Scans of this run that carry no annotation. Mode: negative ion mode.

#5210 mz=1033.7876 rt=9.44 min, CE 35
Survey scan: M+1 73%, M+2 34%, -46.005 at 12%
Peak m/z: 102.9945, 104.1393, 119.1022, 125.9093, 128.9784, 160.1289, 281.2479
relative abundance: 44.9, 44.5, 58.2, 60.9, 65.0, 63.8, 100.0

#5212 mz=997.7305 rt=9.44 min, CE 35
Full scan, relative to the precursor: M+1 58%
Peak m/z: 103.9622, 124.9160, 137.0203, 152.8792, 159.1769, 162.8941, 165.8387, 199.9671, 211.1396, 281.2465, 319.8563, 801.5728, 819.5812, 891.6293
relative abundance: 10.1, 15.0, 14.8, 13.7, 14.9, 14.0, 14.2, 17.1, 16.5, 58.3, 18.0, 26.0, 100.0, 28.5

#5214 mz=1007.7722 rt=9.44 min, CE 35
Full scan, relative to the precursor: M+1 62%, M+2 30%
Peak m/z: 115.9140, 180.9128, 281.2477, 323.3358, 367.4005, 407.6785, 644.4959, 987.1693
relative abundance: 33.9, 49.0, 100.0, 52.4, 51.2, 46.8, 56.7, 63.3

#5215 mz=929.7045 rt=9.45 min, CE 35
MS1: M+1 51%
Peak m/z: 111.0273, 132.1505, 211.0636, 274.7111, 278.8194, 338.7242, 344.2100, 355.0758, 396.1089, 607.3246, 919.4246
relative abundance: 55.5, 64.5, 90.8, 91.9, 87.0, 84.7, 83.6, 84.5, 89.0, 97.6, 100.0

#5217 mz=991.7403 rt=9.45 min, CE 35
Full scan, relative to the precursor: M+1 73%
Peak m/z: 108.8933, 133.9451, 141.1782, 281.2470, 307.1895, 336.3352, 475.9265, 732.4556
relative abundance: 4.6, 5.8, 5.5, 100.0, 8.8, 7.9, 7.2, 7.5

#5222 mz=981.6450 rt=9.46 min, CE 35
Peak m/z: 102.9515, 107.1213, 110.0432, 112.9850, 144.0096, 150.8228, 281.2464, 396.9387, 443.4052, 935.6661
relative abundance: 19.4, 26.5, 21.6, 28.9, 24.0, 28.5, 50.6, 38.5, 43.3, 100.0

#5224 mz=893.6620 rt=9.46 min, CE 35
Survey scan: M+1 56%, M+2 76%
Peak m/z: 94.8934, 96.0824, 97.8709, 120.9062, 539.3660, 834.6522
relative abundance: 33.5, 37.4, 37.7, 48.3, 68.4, 100.0

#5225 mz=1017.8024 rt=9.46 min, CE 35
Peak m/z: 223.7818, 245.8409, 255.2333, 281.2466, 360.8347, 554.5836, 616.2327, 618.9791, 785.0697
relative abundance: 49.0, 46.4, 53.8, 100.0, 47.3, 49.1, 52.1, 48.9, 49.0

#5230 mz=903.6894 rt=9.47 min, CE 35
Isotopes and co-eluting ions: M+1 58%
Peak m/z: 121.1055, 142.8391, 272.2438, 521.5897, 811.8010
relative abundance: 65.9, 76.3, 100.0, 93.8, 90.1

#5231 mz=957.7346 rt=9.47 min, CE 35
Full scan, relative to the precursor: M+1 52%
Peak m/z: 109.0443, 117.0182, 124.1674, 135.8688, 150.9333, 250.1844, 296.3057, 396.4734, 544.7731, 695.7581, 779.5403, 821.5861, 911.6447
relative abundance: 20.0, 23.8, 24.9, 23.1, 30.9, 43.7, 34.6, 36.9, 36.9, 45.5, 61.4, 46.4, 100.0

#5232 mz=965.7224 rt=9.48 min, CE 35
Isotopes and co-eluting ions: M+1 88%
Peak m/z: 131.0899, 255.2312, 281.2470, 385.6672, 482.4175, 523.4040, 892.4891, 919.6499
relative abundance: 23.8, 60.9, 100.0, 38.1, 35.2, 47.5, 43.8, 44.5

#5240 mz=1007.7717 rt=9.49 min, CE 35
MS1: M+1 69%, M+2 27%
Peak m/z: 112.9850, 119.0195, 125.8938, 154.0994, 172.8737, 189.8961, 225.9897, 347.9380, 530.4733, 645.5196, 943.7804
relative abundance: 41.9, 48.7, 44.6, 63.9, 60.0, 59.3, 61.1, 70.3, 80.5, 73.1, 100.0

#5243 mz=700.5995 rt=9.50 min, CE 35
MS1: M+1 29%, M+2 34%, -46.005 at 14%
Peak m/z: 291.3520, 522.3439, 654.4404, 669.5671, 700.6027
relative abundance: 48.6, 82.1, 73.4, 39.7, 100.0

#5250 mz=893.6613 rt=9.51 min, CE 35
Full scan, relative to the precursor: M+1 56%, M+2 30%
Peak m/z: 103.0603, 109.0749, 122.9847, 232.2520, 287.8809, 385.3882, 413.1290, 578.9531, 598.2349, 811.2666
relative abundance: 40.3, 48.5, 61.4, 85.4, 86.0, 100.0, 76.6, 85.5, 87.6, 81.5

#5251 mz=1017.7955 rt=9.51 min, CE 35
Peak m/z: 103.9956, 131.8759, 138.1534, 198.8123, 281.2476, 296.0717, 446.6725, 501.4995, 743.0645, 838.5340
relative abundance: 39.4, 52.8, 61.7, 63.1, 100.0, 72.5, 79.8, 78.1, 74.2, 68.3

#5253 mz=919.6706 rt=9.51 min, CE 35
Peak m/z: 741.6041, 873.7002
relative abundance: 100.0, 34.5

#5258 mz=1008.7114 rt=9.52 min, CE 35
Peak m/z: 116.9692, 135.8491, 184.0404, 256.2104, 588.1658, 846.8578, 972.7326, 1008.7070
relative abundance: 11.6, 10.7, 14.6, 17.0, 16.6, 20.2, 74.8, 100.0

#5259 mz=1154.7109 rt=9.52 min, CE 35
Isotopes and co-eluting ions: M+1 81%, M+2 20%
Peak m/z: 112.9851, 456.6526, 953.6505, 958.7546, 972.7274, 1123.5637
relative abundance: 75.7, 44.1, 53.1, 43.7, 100.0, 55.2

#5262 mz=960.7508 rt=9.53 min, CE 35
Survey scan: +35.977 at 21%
Peak m/z: 106.9107, 117.8555, 143.9753, 254.1355, 259.9331, 276.0945, 353.7216, 425.1662, 429.1441, 473.0660
relative abundance: 66.5, 72.5, 66.9, 93.4, 87.9, 84.4, 100.0, 81.4, 83.8, 92.9

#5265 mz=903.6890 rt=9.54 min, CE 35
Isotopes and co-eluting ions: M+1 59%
Peak m/z: 108.8833, 140.9933, 352.9656, 558.6032, 830.8941
relative abundance: 57.1, 68.7, 100.0, 88.8, 97.7

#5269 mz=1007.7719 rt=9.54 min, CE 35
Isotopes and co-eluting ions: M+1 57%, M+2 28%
Peak m/z: 119.9143, 255.2324, 257.0622, 279.2329, 281.2480, 284.3495, 331.1464, 342.2657, 392.1045, 715.5356, 832.4928, 923.7650
relative abundance: 38.8, 60.7, 55.6, 74.0, 100.0, 52.8, 62.5, 63.2, 62.1, 68.8, 63.6, 63.8

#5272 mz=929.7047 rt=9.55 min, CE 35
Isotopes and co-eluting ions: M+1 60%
Peak m/z: 103.8891, 167.7960, 186.0565, 253.2159, 303.8029, 340.8228, 395.0233
relative abundance: 49.2, 60.7, 64.7, 89.6, 100.0, 69.6, 73.9

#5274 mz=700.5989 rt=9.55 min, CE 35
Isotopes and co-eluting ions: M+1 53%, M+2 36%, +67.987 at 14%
Peak m/z: 98.0959, 99.9117, 164.9682, 203.8533, 219.1314, 255.1587, 294.3440, 299.3396, 335.2620, 336.9283, 480.3002, 522.3450, 654.4411, 700.5982
relative abundance: 46.1, 44.0, 42.4, 40.4, 43.2, 40.1, 38.6, 43.4, 46.3, 40.4, 51.5, 74.4, 100.0, 97.4

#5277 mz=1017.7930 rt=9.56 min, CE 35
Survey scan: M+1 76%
Peak m/z: 120.1128, 156.9805, 158.9746, 193.1245, 219.1428, 273.1254, 277.9440, 281.2472, 407.0790, 432.4028, 439.3839, 536.0546
relative abundance: 20.9, 25.3, 26.5, 28.7, 27.7, 30.7, 27.8, 100.0, 29.5, 30.5, 31.7, 39.5

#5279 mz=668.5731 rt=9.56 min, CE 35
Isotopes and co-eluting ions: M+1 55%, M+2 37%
Peak m/z: 180.0648, 316.0218, 356.6901, 533.3566
relative abundance: 95.2, 100.0, 90.9, 91.3

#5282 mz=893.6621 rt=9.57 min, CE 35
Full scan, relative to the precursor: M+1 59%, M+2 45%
Peak m/z: 110.0726, 121.9076, 172.0947, 226.9083, 253.0369, 364.2980, 670.0386, 744.6561, 869.1752
relative abundance: 51.3, 64.5, 72.0, 72.9, 96.0, 95.2, 85.8, 86.8, 100.0

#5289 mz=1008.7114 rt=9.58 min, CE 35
Peak m/z: 158.0834, 165.0552, 237.1651, 321.9156, 380.7197, 388.6717, 394.2954, 547.3513, 972.7321, 1008.7106
relative abundance: 49.1, 41.1, 55.4, 54.2, 54.8, 50.0, 50.3, 57.9, 100.0, 61.2

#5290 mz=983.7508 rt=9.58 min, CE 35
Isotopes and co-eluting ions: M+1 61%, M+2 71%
Peak m/z: 143.9855, 149.9689, 153.0284, 162.7956, 162.8314, 281.2468, 390.2705, 423.8759, 624.8417, 728.7796
relative abundance: 63.7, 68.2, 75.2, 66.6, 69.3, 89.1, 99.1, 85.6, 100.0, 90.1

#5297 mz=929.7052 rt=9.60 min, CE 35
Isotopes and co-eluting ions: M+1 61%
Peak m/z: 106.1367, 118.8684, 129.8855, 138.1400, 164.8641, 238.7284, 245.2210, 253.2158, 279.2306, 406.4803, 415.9166, 425.5205, 429.2526, 469.4730, 619.1914, 619.5347, 640.2733
relative abundance: 31.9, 44.4, 49.1, 42.5, 61.6, 70.0, 53.7, 100.0, 90.6, 59.7, 58.3, 60.5, 62.6, 74.3, 81.6, 65.8, 61.8

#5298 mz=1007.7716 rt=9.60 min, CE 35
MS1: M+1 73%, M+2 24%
Peak m/z: 112.1404, 142.0479, 265.3054, 420.1512, 560.8121, 976.8828
relative abundance: 64.0, 60.6, 80.0, 83.6, 87.5, 100.0

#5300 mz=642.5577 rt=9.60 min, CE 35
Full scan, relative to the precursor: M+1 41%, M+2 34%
Peak m/z: 105.9227, 316.3675, 347.3061, 463.2715, 464.2736, 506.3215, 556.8210, 596.3709, 642.5573
relative abundance: 12.6, 14.1, 10.3, 22.1, 100.0, 63.8, 11.2, 81.5, 19.5

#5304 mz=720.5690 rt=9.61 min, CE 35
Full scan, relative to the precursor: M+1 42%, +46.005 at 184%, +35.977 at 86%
Peak m/z: 112.9857, 136.0153, 187.9125, 270.1741, 288.1963, 417.0471, 453.8239, 458.1690, 481.0110, 517.1118, 628.5250, 654.0225, 674.5602
relative abundance: 77.9, 22.9, 24.0, 21.8, 33.7, 23.9, 22.8, 25.0, 25.0, 22.9, 46.8, 24.6, 100.0

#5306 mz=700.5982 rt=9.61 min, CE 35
Peak m/z: 191.8412, 206.8188, 236.0156, 272.3304, 281.8570, 457.9309, 522.3458, 525.0923, 613.8051, 639.3004
relative abundance: 72.5, 70.6, 82.5, 75.8, 91.2, 86.9, 90.8, 94.1, 83.2, 100.0

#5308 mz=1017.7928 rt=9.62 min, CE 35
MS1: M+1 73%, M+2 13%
Peak m/z: 102.8619, 108.1358, 128.9896, 129.9419, 132.1658, 162.0190, 215.9884, 270.7545, 281.2472, 608.7881, 617.4576, 853.6492
relative abundance: 25.4, 24.3, 29.0, 34.8, 31.6, 41.6, 37.5, 44.3, 100.0, 50.3, 46.2, 49.8

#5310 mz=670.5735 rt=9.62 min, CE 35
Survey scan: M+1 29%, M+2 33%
Peak m/z: 106.0079, 203.0916, 228.2667, 266.2828, 323.8391, 343.6922, 578.0579
relative abundance: 81.8, 81.1, 94.3, 87.2, 100.0, 89.7, 87.8

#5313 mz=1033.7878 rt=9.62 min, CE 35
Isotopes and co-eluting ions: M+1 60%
Peak m/z: 124.1120, 145.9599, 164.8055, 173.1139, 181.1213, 283.0157, 290.7207, 339.6606, 361.1301, 528.1707, 567.4602, 620.4365, 750.1543, 764.3185, 820.7505, 837.5212, 866.3409, 1030.0737
relative abundance: 68.9, 66.5, 65.1, 62.5, 65.6, 71.8, 67.7, 75.5, 73.3, 72.9, 78.7, 92.9, 76.3, 76.2, 83.3, 89.6, 90.9, 100.0

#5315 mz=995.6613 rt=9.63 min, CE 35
Peak m/z: 109.1128, 112.9849, 134.0914, 178.8640, 180.9718, 198.0472, 240.7301, 281.2470, 283.2625, 287.1208, 292.0295, 292.8157, 312.1708, 366.2876, 527.4973, 586.8485, 799.6665, 891.0312
relative abundance: 7.2, 100.0, 10.1, 10.4, 16.4, 9.4, 11.4, 10.0, 15.9, 12.5, 13.0, 11.6, 12.1, 10.6, 12.8, 14.7, 93.8, 13.4

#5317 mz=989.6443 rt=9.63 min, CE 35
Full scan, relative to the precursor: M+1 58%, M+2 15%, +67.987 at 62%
Peak m/z: 108.0206, 118.9654, 127.1317, 131.9854, 146.9604, 156.0734, 158.9971, 174.9551, 198.2436, 262.7763, 342.7429, 342.7702, 368.9252, 943.7939
relative abundance: 6.2, 9.6, 5.7, 6.8, 69.1, 6.5, 7.0, 100.0, 8.4, 7.7, 10.2, 9.4, 10.8, 16.0

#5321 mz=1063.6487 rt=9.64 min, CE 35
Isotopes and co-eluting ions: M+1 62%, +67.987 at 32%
Peak m/z: 103.9082, 112.9850, 122.0660, 143.9442, 173.9891, 229.9352, 248.9588, 307.0967, 337.8448, 448.5253, 515.5920, 520.1605, 613.6390, 799.6680, 800.8203
relative abundance: 10.7, 100.0, 15.6, 15.7, 14.6, 16.4, 23.3, 17.4, 18.9, 16.9, 19.0, 20.2, 22.0, 20.6, 19.5

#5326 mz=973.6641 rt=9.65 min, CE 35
Peak m/z: 158.9776, 215.7570, 281.2463, 371.4079, 416.8232, 460.5055, 469.2619, 470.9575, 682.7369, 777.5513, 794.5574, 795.5620, 799.0261, 801.0920, 811.9714, 813.0025, 830.7913, 909.6453
relative abundance: 49.3, 16.3, 21.4, 13.4, 15.1, 14.6, 13.3, 12.7, 14.3, 47.5, 28.2, 100.0, 15.9, 13.9, 15.0, 19.3, 14.5, 19.2

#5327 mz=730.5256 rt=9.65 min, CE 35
Peak m/z: 261.1327, 375.2379, 447.2766, 462.2877, 480.2973, 552.3389, 558.4130, 594.3860, 612.3967, 684.4360, 730.5319
relative abundance: 9.6, 5.6, 7.1, 73.5, 4.7, 84.1, 42.7, 51.7, 4.5, 100.0, 24.0

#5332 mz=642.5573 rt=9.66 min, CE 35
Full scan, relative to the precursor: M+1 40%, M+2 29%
Peak m/z: 115.0864, 129.0057, 135.0715, 463.2718, 464.2737, 493.1117, 505.3205, 506.3198, 538.7148, 596.3707
relative abundance: 10.5, 13.6, 10.2, 27.8, 100.0, 11.4, 21.7, 75.1, 11.3, 93.4

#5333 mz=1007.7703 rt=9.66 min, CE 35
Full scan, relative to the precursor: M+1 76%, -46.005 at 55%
Peak m/z: 126.8787, 240.3047, 312.1084, 369.1358, 545.4308, 836.5127
relative abundance: 56.6, 80.8, 88.3, 100.0, 88.7, 98.2

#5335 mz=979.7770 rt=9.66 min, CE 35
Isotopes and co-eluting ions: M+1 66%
Peak m/z: 132.0186, 164.9264, 177.9168, 224.1579, 262.7325, 314.2224, 429.1473, 459.8113, 495.4760, 519.0345, 933.6663
relative abundance: 10.6, 35.3, 12.6, 13.8, 11.5, 13.1, 14.9, 13.6, 14.7, 16.0, 100.0

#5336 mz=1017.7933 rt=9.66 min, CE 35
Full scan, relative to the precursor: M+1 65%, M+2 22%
Peak m/z: 112.8486, 113.1482, 142.0523, 160.8408, 171.0185, 281.2476, 320.9317, 627.8777, 833.4744, 833.5750, 1001.7961
relative abundance: 55.3, 42.9, 57.1, 58.0, 58.9, 85.4, 92.8, 86.9, 94.9, 79.1, 100.0

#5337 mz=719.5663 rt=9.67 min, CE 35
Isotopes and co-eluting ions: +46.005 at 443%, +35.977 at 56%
Peak m/z: 112.9857, 171.9845, 189.2334, 203.1235, 300.8741, 628.5255, 674.5669, 701.5244, 711.9019
relative abundance: 74.2, 22.0, 22.9, 24.9, 23.3, 100.0, 75.2, 27.3, 23.6

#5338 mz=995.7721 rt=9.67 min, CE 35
Peak m/z: 112.9849, 132.0473, 168.0423, 180.9720, 189.2106, 281.2473, 283.2634, 504.3532, 626.4456, 629.3378, 719.3053, 769.6409, 799.6669
relative abundance: 100.0, 4.0, 8.0, 20.8, 4.3, 8.3, 4.9, 4.2, 4.9, 4.5, 5.4, 5.4, 88.2

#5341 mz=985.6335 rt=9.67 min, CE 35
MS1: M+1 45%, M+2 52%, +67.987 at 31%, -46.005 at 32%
Peak m/z: 102.9562, 116.8583, 124.8750, 125.8392, 284.2468, 305.2661, 459.7182, 527.0185, 800.6693, 809.5558
relative abundance: 34.1, 23.4, 33.1, 27.2, 34.3, 43.5, 48.5, 35.9, 100.0, 44.9

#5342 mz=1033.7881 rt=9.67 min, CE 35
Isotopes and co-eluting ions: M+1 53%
Peak m/z: 112.1405, 122.8637, 210.1758, 214.7686, 232.0368, 286.2143, 346.3932, 456.2218, 848.4523, 1024.1638
relative abundance: 48.9, 54.8, 70.5, 82.9, 71.8, 88.2, 85.4, 76.4, 100.0, 93.4

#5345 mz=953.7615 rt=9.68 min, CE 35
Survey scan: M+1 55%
Peak m/z: 104.1216, 119.9679, 121.0753, 255.2317, 445.8650, 491.3695, 542.4043, 802.1589
relative abundance: 49.3, 52.4, 63.7, 100.0, 94.7, 84.8, 77.1, 97.5

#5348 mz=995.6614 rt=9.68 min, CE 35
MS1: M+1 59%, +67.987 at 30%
Peak m/z: 112.9849, 116.1575, 148.1556, 168.0422, 180.9720, 261.9493, 296.8307, 350.8180, 799.6671, 859.6826
relative abundance: 86.4, 4.1, 5.2, 5.3, 28.6, 5.9, 5.7, 5.4, 100.0, 6.6

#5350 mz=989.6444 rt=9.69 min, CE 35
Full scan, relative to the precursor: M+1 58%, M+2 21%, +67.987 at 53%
Peak m/z: 118.9656, 146.9603, 174.9550, 294.8837, 363.1457, 400.7538, 581.8377, 804.4570, 883.6223, 943.7851
relative abundance: 8.1, 56.5, 100.0, 4.0, 4.1, 4.2, 4.1, 4.2, 5.0, 9.5

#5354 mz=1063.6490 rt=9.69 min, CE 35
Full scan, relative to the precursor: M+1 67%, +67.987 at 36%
Peak m/z: 107.8566, 112.9849, 127.8342, 130.8667, 134.1223, 217.9688, 248.9586, 283.2467, 321.1761, 321.3959, 328.9918, 432.1565, 575.5283, 706.4948, 745.5635, 799.6635, 835.0253
relative abundance: 12.1, 100.0, 11.8, 12.1, 11.9, 15.7, 39.7, 24.9, 17.2, 18.5, 22.2, 17.5, 19.0, 20.8, 18.9, 22.2, 18.6

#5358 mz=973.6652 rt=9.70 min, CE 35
Peak m/z: 110.0904, 130.9830, 152.1371, 158.9774, 172.0101, 220.1925, 254.9764, 281.2468, 390.7549, 454.2577, 496.6861, 546.2281, 563.0711, 777.5519, 794.5571, 795.5601, 880.3420, 909.6437
relative abundance: 8.1, 22.7, 14.5, 25.8, 10.9, 13.5, 17.3, 21.1, 15.5, 16.2, 12.5, 14.0, 13.0, 38.3, 14.4, 100.0, 15.2, 25.7

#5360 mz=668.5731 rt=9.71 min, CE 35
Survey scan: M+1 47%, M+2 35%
Peak m/z: 247.9224, 284.8707, 291.0335, 462.4425, 501.5796, 612.8096, 630.0561, 668.5762
relative abundance: 86.1, 72.8, 85.5, 100.0, 75.2, 81.2, 78.5, 95.7

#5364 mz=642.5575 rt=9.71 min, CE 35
Peak m/z: 77.0863, 94.0309, 122.8901, 185.1298, 384.8546, 463.2715, 464.2743, 476.0195, 505.3206, 506.3210, 522.2585, 596.3703
relative abundance: 10.7, 9.9, 10.6, 10.5, 11.6, 36.3, 79.1, 10.9, 12.6, 66.7, 12.1, 100.0

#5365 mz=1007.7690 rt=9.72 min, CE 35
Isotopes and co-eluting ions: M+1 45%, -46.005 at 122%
Peak m/z: 100.9529, 103.0891, 266.7635, 368.2551, 379.8336, 685.6874, 711.5682, 746.7802, 943.7850
relative abundance: 44.8, 44.3, 100.0, 91.7, 81.7, 86.2, 90.2, 87.3, 87.3

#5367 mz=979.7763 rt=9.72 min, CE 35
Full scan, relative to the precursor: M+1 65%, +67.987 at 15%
Peak m/z: 136.9317, 164.9264, 186.0604, 214.9501, 242.0690, 264.2066, 538.3125, 561.6468, 730.8539, 849.4994, 933.6669, 951.7615
relative abundance: 16.6, 18.0, 12.7, 14.3, 12.8, 13.6, 15.1, 15.7, 16.4, 15.1, 100.0, 17.8

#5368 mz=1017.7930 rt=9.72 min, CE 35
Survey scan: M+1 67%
Peak m/z: 104.0790, 157.0441, 161.9491, 193.9948, 213.2009, 281.2474, 400.4531, 494.5733, 535.2880, 781.2955
relative abundance: 18.4, 24.0, 25.3, 26.6, 26.4, 100.0, 29.9, 32.1, 27.9, 30.2

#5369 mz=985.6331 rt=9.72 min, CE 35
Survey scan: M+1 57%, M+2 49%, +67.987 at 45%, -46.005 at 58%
Peak m/z: 102.9312, 104.9918, 316.3232, 738.3707
relative abundance: 37.8, 58.8, 89.7, 100.0

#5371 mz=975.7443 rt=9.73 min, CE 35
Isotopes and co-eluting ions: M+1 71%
Peak m/z: 99.9241, 135.8410, 177.0633, 189.0869, 191.8219, 206.8380, 208.8181, 259.7399, 369.7724, 382.8150, 491.7827, 509.9796, 692.2156, 786.5045, 971.4151
relative abundance: 57.1, 65.3, 76.3, 94.6, 78.5, 76.8, 74.3, 82.0, 86.0, 85.8, 88.4, 92.6, 100.0, 94.8, 99.2

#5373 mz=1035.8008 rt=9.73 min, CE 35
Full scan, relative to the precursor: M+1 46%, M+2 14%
Peak m/z: 104.0202, 104.8703, 117.0874, 124.9025, 250.8503, 257.8927, 327.0210, 909.6431, 956.9172
relative abundance: 43.5, 48.0, 46.4, 52.5, 66.6, 83.6, 67.9, 80.9, 100.0

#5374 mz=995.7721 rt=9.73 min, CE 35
Peak m/z: 108.1030, 111.9451, 112.9849, 115.1551, 120.9810, 170.8788, 180.9724, 209.2562, 234.2942, 248.8335, 256.3215, 281.2465, 283.2623, 799.6663, 870.7750
relative abundance: 7.1, 6.9, 100.0, 7.0, 7.0, 9.9, 20.9, 9.2, 12.6, 11.5, 10.0, 18.6, 13.5, 65.9, 11.9

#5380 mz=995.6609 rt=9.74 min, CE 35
Peak m/z: 112.9848, 142.8538, 144.8735, 281.2476, 465.4463, 519.4490, 719.3654, 799.6665
relative abundance: 90.2, 14.6, 14.2, 25.1, 22.5, 24.8, 22.2, 100.0

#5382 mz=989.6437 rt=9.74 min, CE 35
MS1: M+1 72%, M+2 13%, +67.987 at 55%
Peak m/z: 98.8727, 107.0203, 121.1132, 138.9936, 146.9604, 174.9550, 264.0345, 280.0239, 529.2213, 549.4265, 749.9082, 816.7863, 943.7836
relative abundance: 8.0, 8.2, 8.6, 14.6, 49.3, 100.0, 14.4, 14.7, 17.1, 16.7, 14.2, 16.0, 42.6

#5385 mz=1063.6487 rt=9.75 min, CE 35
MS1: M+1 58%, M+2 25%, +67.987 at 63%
Peak m/z: 112.9849, 179.7936, 187.1293, 205.0641, 213.2052, 239.2264, 371.7865, 482.3090, 538.8343, 595.1055, 1022.8630, 1041.2100
relative abundance: 100.0, 69.0, 65.8, 62.8, 61.5, 64.7, 71.4, 70.8, 76.2, 82.9, 75.0, 77.7

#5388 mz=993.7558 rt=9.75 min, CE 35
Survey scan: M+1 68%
Peak m/z: 100.0457, 151.0558, 230.9381, 281.2479, 283.2627
relative abundance: 26.0, 41.0, 48.1, 100.0, 84.2

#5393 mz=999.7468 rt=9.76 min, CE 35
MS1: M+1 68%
Peak m/z: 104.1362, 109.9146, 123.9619, 126.8421, 136.0315, 141.9140, 152.1069, 170.1356, 225.1587, 228.2410, 231.2608, 236.1105, 266.1551, 283.2627, 283.2787, 589.5204, 821.5854, 987.0134
relative abundance: 24.9, 29.1, 35.1, 43.9, 33.7, 46.5, 37.2, 43.3, 41.7, 40.6, 43.7, 43.4, 51.1, 54.3, 51.0, 56.2, 100.0, 51.7

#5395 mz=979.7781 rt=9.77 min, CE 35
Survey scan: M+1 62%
Peak m/z: 97.9111, 119.9725, 133.0860, 189.0071, 279.2349, 347.6877, 933.6676
relative abundance: 5.5, 7.5, 7.7, 9.0, 9.1, 9.7, 100.0

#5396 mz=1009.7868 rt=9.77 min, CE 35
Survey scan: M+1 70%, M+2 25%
Peak m/z: 115.9073, 181.1330, 213.1486, 281.2469, 313.0587, 339.8551, 354.9896, 521.3724, 528.3431, 644.7446, 671.3195, 986.7496
relative abundance: 44.4, 72.7, 62.8, 100.0, 86.5, 87.1, 82.4, 86.8, 84.9, 84.9, 85.4, 83.3

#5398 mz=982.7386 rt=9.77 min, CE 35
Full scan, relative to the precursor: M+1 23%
Peak m/z: 107.9284, 108.0062, 153.9053, 169.1707, 171.8392, 185.9099, 217.1882, 230.2575, 334.0488, 937.6805
relative abundance: 48.7, 52.0, 62.4, 81.4, 78.2, 77.0, 89.5, 77.4, 91.3, 100.0

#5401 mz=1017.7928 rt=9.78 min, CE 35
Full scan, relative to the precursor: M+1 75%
Peak m/z: 100.8523, 105.8601, 107.1282, 134.9007, 140.9889, 142.0060, 174.9951, 281.2475, 310.1656, 341.3033, 398.8334, 565.1212, 846.1893
relative abundance: 27.4, 44.6, 27.7, 39.1, 40.1, 33.3, 51.2, 100.0, 52.2, 54.2, 57.1, 58.6, 53.0

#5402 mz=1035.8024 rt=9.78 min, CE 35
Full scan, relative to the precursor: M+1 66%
Peak m/z: 122.9083, 139.9960, 143.1569, 183.7870, 240.8318, 712.4888, 791.4913, 885.4849, 965.8495
relative abundance: 53.6, 53.9, 67.0, 66.3, 72.5, 100.0, 89.6, 84.5, 81.9

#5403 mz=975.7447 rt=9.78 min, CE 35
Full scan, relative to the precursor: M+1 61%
Peak m/z: 139.0709, 146.0614, 167.8339, 172.0539, 278.2422, 281.2478, 288.1526, 297.2148, 324.6994, 385.7721, 492.8703, 515.1139, 570.0533, 637.5443, 797.5567, 809.2805, 809.3681, 897.1335
relative abundance: 50.0, 47.9, 52.8, 59.8, 60.9, 100.0, 59.9, 61.4, 55.9, 55.8, 60.1, 67.3, 56.6, 67.8, 67.3, 70.5, 67.7, 68.4

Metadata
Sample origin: Homo sapiens
Mass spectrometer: Obitrap ID-X Tribrid
Study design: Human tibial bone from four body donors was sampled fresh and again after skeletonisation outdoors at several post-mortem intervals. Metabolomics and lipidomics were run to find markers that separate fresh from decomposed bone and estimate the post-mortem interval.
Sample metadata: method: HILIC, negative ESI, metabolomics; clinical group: deceased body donor; material: tibial bone; decomposition stage: Fresh; time: 2-10 days (fresh, pre-placement)
Data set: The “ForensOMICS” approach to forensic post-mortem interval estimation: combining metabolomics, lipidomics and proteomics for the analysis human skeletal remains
